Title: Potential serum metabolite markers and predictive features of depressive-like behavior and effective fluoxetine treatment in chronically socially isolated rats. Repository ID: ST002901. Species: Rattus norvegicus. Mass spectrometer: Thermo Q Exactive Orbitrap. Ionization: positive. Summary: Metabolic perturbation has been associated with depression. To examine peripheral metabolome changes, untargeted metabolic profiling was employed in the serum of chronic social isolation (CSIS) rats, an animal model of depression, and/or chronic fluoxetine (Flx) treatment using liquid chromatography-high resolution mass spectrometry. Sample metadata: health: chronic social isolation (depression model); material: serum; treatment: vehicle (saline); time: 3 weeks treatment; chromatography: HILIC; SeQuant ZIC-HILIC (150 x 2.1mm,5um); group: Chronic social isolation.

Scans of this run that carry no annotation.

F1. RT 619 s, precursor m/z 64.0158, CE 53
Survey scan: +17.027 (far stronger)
strong (>30%): 64.0186 50.3145

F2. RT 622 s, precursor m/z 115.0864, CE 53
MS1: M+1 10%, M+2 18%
strong (>30%): 70.0655

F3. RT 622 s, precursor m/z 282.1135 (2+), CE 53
strong (>30%): 124.0875 123.0794 110.0718 55.0422
medium (5-30%): 389.9265 265.9245 144.0487 143.9595 120.7618 91.9521 82.0528 81.0449 69.0449 54.0342

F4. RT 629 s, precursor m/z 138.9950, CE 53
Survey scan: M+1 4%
strong (>30%): 95.0690 92.1108 58.2766 57.7587 56.1938

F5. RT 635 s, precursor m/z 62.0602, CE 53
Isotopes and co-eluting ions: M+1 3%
strong (>30%): 62.0604

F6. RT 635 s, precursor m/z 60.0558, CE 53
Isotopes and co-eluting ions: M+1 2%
strong (>30%): 60.0561
medium (5-30%): 60.0812

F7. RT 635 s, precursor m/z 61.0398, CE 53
strong (>30%): 61.0401
weak (<5%): 59.5042

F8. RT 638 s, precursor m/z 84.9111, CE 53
strong (>30%): 84.9115

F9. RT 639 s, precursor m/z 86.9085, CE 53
strong (>30%): 86.9089

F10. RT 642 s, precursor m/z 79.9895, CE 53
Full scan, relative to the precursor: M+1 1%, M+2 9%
strong (>30%): 73.1921 67.9556

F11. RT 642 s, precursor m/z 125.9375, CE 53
strong (>30%): 84.9115
medium (5-30%): 85.0285

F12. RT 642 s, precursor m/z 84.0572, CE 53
strong (>30%): 56.0500

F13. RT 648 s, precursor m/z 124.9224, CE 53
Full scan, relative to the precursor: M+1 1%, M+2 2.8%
strong (>30%): 91.9511 89.0385 84.0445 83.0542 59.0270

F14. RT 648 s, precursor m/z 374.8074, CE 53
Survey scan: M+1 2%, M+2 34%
strong (>30%): 162.1018 150.9397 88.6535 84.2750 82.7742 60.0757 57.4451 54.0934

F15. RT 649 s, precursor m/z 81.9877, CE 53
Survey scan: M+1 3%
strong (>30%): 55.0378 52.9279

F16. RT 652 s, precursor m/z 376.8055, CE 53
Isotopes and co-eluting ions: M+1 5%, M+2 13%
strong (>30%): 209.7177 91.9512 91.8734 77.1911
medium (5-30%): 74.7931 53.2998 50.2406

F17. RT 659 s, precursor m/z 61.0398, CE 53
strong (>30%): 61.0401
weak (<5%): 53.8897

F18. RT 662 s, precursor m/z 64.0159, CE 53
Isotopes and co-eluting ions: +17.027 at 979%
strong (>30%): 64.0185 61.2994 61.1951 60.9342 60.5898 60.1464 59.7817 58.6362 58.0962 58.0140 56.0768 54.1709 52.3098 50.9696

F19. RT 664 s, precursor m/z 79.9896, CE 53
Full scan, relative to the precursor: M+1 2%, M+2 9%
strong (>30%): 76.5462 76.3308 74.0688 58.1811 58.1307 51.3018

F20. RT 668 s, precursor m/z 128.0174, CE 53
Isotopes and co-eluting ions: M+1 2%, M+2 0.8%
strong (>30%): 128.0182 110.0077
medium (5-30%): 82.0656 55.0548

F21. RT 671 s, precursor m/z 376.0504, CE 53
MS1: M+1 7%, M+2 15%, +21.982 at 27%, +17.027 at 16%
strong (>30%): 357.8929 126.0224 76.6665 62.7767 61.3451 60.7539 59.8284 53.4183

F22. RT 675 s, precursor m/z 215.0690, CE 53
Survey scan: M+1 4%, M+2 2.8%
strong (>30%): 140.8832 90.0551 72.0809 71.0690

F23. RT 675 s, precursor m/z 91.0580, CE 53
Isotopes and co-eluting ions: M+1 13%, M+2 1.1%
strong (>30%): 91.0588 86.6062 73.5212 71.3235 68.4113

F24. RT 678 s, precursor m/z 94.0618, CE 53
strong (>30%): 94.0622 88.1236 62.9085 55.0637 54.0343

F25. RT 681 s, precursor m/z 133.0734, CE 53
strong (>30%): 91.0585 90.0552
medium (5-30%): 88.0588
weak (<5%): 115.0700 87.0555

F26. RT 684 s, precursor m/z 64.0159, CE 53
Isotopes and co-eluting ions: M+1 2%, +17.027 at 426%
strong (>30%): 64.0185 62.0311 59.8739

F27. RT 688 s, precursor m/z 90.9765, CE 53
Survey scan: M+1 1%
strong (>30%): 80.5807 77.8646 62.9821 55.8636 53.7998 51.0090

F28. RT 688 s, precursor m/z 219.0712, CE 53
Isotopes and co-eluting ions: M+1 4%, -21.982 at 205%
strong (>30%): 219.0721
medium (5-30%): 84.0811 75.0329 65.0271 62.9820

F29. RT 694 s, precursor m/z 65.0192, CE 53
strong (>30%): 55.8153

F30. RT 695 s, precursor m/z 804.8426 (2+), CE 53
strong (>30%): 1110.7916 226.9520 158.9645
medium (5-30%): 1246.7697 1178.7831 1042.8157 974.8159 906.8295 838.8427 770.8516 702.8673 634.8806 566.8918 430.9148

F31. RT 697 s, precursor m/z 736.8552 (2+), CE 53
strong (>30%): 226.9520 158.9645
medium (5-30%): 1110.7888 1042.8058 974.8132 906.8267 838.8399 770.8508 702.8647 634.8803 566.8908 498.8994 430.9148 362.9280

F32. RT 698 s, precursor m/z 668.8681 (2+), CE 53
strong (>30%): 430.9148 226.9521 158.9645
medium (5-30%): 974.7993 906.8038 838.8422 770.8512 702.8612 656.9670 634.8766 566.8882 498.8998 362.9274
weak (<5%): 228.2868

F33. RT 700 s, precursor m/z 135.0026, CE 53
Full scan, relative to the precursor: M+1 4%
strong (>30%): 125.6914 108.7744 106.2424 74.0024 69.4335 54.2677 54.1047 51.3165

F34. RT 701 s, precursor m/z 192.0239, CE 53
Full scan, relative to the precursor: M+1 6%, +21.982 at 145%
strong (>30%): 192.0248 174.9984 174.0143 62.9822
medium (5-30%): 130.1497 82.0933 67.0774

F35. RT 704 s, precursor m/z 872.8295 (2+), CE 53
strong (>30%): 226.9520 158.9646
medium (5-30%): 1382.7424 1314.7535 1246.7769 1178.7792 1110.7898 1042.8077 974.8099 906.8242 838.8425 770.8498 702.8675 430.9158

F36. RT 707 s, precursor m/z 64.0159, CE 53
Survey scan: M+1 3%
strong (>30%): 52.5031 51.2246

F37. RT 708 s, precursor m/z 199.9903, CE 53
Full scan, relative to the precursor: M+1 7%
strong (>30%): 90.9769
weak (<5%): 131.3127

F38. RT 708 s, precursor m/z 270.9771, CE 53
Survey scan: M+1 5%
strong (>30%): 135.0034
medium (5-30%): 155.3933 107.5423 94.4657 91.9507 91.8325 80.4673 69.8332 64.1242 60.5513 53.8595 51.8160 51.6229

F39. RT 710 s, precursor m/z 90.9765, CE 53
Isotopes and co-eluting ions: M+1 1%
strong (>30%): 73.6856 62.9821 60.2011
medium (5-30%): 53.8927

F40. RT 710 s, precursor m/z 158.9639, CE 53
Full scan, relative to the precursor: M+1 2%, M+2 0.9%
strong (>30%): 90.9770
medium (5-30%): 72.0810 70.0241 55.0547

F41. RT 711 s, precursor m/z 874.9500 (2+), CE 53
strong (>30%): 874.9542
weak (<5%): 1132.5831 1038.9459 945.1291 704.3881 676.3632 594.3010 537.2808 536.2885 497.2480 496.2622 452.2286 305.1588 272.0854

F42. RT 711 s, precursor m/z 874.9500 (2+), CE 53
strong (>30%): 874.9553
medium (5-30%): 594.3040 385.1700 305.1592 272.0858
weak (<5%): 1610.0658 1603.7300 1298.2573 1119.0063 624.3177 497.2513 452.2278 422.3112 242.0752

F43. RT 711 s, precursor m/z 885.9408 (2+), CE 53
strong (>30%): 885.9454
medium (5-30%): 594.3003 497.2477 176.0660
weak (<5%): 1003.5540 834.4988 792.4640 704.3856 591.3044 460.2154 452.2288 346.1714 305.1579 289.1506

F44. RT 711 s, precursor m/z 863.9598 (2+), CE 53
strong (>30%): 863.9630
medium (5-30%): 120.0803
weak (<5%): 984.8096 570.7729 536.2902 478.6253 385.1703 357.8799 272.0860 268.1300 185.0919 181.0971 157.0969 130.0649

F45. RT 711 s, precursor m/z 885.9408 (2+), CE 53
strong (>30%): 885.9467
medium (5-30%): 1004.5538 705.4000 595.3079 594.3050 571.2479 497.2507 452.2290 403.1951 346.1739 305.1585 289.1495 213.0252 176.0667

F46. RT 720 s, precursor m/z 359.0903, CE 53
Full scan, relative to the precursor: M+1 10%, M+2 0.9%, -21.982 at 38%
strong (>30%): 359.0921 191.0408
medium (5-30%): 173.0303 62.9821

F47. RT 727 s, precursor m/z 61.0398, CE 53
strong (>30%): 61.0401
weak (<5%): 56.2152 54.8920 53.8339 53.4908

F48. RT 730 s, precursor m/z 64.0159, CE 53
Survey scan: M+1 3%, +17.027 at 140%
strong (>30%): 64.0186 52.5576

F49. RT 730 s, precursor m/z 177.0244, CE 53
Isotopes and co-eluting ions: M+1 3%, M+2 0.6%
strong (>30%): 177.0253 159.9990 141.0708
medium (5-30%): 159.0143 142.0782 62.9823

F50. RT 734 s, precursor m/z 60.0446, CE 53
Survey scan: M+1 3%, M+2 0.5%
strong (>30%): 60.0561 60.0449
medium (5-30%): 60.0812

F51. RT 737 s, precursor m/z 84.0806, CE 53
strong (>30%): 84.0810 56.0500

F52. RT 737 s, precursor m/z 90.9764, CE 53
strong (>30%): 85.8105 84.9709 81.3343 73.0844

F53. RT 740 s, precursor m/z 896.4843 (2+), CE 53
strong (>30%): 896.4903
medium (5-30%): 1457.1282 1367.9456 837.4901 755.1156 648.7935 580.7918 381.3675 287.1508 199.1087 181.0977 159.0918 132.0803 130.0651

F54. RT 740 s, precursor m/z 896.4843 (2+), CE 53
strong (>30%): 896.4895 130.0652
medium (5-30%): 1322.4670 1232.7743 1001.6244 754.0403 433.4113 287.1508 262.4153 199.1089 181.0968 173.1285 159.0923 132.0806

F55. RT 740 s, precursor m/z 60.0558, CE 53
strong (>30%): 60.0561
medium (5-30%): 60.0812 60.0449

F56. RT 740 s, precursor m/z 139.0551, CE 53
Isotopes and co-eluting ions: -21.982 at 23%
strong (>30%): 92.1107 92.0466 77.0277
medium (5-30%): 61.9716

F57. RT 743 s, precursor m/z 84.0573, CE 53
strong (>30%): 56.0500

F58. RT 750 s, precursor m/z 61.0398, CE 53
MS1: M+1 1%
strong (>30%): 61.0401
weak (<5%): 55.9607

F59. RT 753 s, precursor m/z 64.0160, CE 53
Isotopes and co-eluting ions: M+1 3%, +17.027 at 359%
strong (>30%): 64.0186 55.5953 52.7226

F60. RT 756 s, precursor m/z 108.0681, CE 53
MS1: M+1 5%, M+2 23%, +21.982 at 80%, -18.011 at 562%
strong (>30%): 91.9494 76.0265 63.5224 60.6936 55.2856 52.6642

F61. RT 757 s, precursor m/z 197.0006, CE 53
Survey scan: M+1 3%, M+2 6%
strong (>30%): 89.4104 72.9374 62.1315

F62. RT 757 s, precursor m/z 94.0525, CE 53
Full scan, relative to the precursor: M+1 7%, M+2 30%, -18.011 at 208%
strong (>30%): 69.9634 54.0344

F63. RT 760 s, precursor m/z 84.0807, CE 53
strong (>30%): 84.0812 56.0499

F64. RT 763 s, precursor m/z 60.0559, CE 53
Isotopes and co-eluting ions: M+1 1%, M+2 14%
strong (>30%): 60.0561
medium (5-30%): 60.0812

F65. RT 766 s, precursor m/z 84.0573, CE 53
strong (>30%): 56.0500
medium (5-30%): 80.7489 67.2397 63.4669

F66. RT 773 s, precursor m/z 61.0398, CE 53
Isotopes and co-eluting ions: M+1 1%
strong (>30%): 61.0401
weak (<5%): 59.2999 52.3523

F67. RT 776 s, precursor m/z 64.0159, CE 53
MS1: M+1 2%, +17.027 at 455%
strong (>30%): 64.0185 56.1951 54.2189 52.3798

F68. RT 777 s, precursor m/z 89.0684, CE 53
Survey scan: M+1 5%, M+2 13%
strong (>30%): 72.0446 63.7799
medium (5-30%): 83.1368

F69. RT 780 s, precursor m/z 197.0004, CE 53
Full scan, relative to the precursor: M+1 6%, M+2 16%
strong (>30%): 194.4440 150.9691 120.9185 107.2283 72.9374 59.6409 57.1414

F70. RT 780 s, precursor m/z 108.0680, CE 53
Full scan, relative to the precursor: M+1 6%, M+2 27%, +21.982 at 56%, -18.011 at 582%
strong (>30%): 91.9512 74.0338 50.9161

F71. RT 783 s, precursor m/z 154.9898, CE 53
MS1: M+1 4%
strong (>30%): 122.7460 114.0920 114.0672 61.8681 61.6334

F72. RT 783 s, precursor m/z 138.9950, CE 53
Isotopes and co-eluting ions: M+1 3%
strong (>30%): 108.9167 95.8303 86.3079 74.4262 71.3145 69.0207

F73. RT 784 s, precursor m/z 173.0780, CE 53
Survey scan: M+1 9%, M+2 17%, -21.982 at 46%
strong (>30%): 86.0967
medium (5-30%): 132.1022 126.8942 108.0168

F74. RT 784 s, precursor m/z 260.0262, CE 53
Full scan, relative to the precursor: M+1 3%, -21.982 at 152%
strong (>30%): 139.7869 127.5978 122.7502 91.9526 66.5963 60.8639 51.5089

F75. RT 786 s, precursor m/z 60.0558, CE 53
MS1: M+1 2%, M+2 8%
strong (>30%): 60.0561
medium (5-30%): 60.0812

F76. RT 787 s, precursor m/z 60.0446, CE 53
strong (>30%): 60.0561
medium (5-30%): 60.0812

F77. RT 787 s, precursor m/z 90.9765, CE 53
strong (>30%): 78.9392 77.6378 76.3079 73.0845

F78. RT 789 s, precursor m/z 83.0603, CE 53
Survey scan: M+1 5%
strong (>30%): 56.0499

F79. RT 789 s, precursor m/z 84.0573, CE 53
strong (>30%): 74.0967 56.0499
medium (5-30%): 56.9383

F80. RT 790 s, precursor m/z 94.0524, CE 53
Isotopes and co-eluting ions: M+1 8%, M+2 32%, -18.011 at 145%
strong (>30%): 62.4726 57.8549 56.8021

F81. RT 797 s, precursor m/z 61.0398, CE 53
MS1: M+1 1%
strong (>30%): 61.0401
weak (<5%): 54.5129 50.4873

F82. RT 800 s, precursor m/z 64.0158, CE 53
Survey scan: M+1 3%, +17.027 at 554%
strong (>30%): 64.0184 59.3311

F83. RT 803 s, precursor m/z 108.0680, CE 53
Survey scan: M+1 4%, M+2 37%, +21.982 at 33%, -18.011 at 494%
strong (>30%): 80.7934 74.0271 56.3172

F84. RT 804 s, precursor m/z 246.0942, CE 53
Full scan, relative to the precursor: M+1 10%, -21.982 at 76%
strong (>30%): 246.0955 177.8937 146.1133 96.0735

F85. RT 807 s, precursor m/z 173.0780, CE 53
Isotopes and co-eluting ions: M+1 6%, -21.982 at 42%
strong (>30%): 86.0967
medium (5-30%): 132.1022 84.9597 79.9176

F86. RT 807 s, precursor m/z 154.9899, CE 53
strong (>30%): 149.9527 91.9503 77.9458

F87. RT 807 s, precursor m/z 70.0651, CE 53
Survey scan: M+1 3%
strong (>30%): 70.0654
weak (<5%): 68.0498

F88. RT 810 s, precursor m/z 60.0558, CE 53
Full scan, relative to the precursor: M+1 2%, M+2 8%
strong (>30%): 60.0561
medium (5-30%): 60.0812

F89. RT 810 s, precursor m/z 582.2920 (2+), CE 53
strong (>30%): 86.0967 84.0809
medium (5-30%): 1104.7598 795.8719 582.2916 165.0101 136.4939 125.3607 91.9532 91.9486 84.1623

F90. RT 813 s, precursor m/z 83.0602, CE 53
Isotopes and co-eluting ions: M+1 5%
strong (>30%): 56.0500

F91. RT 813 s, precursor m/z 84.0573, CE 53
strong (>30%): 56.0499
medium (5-30%): 55.5278 50.1901
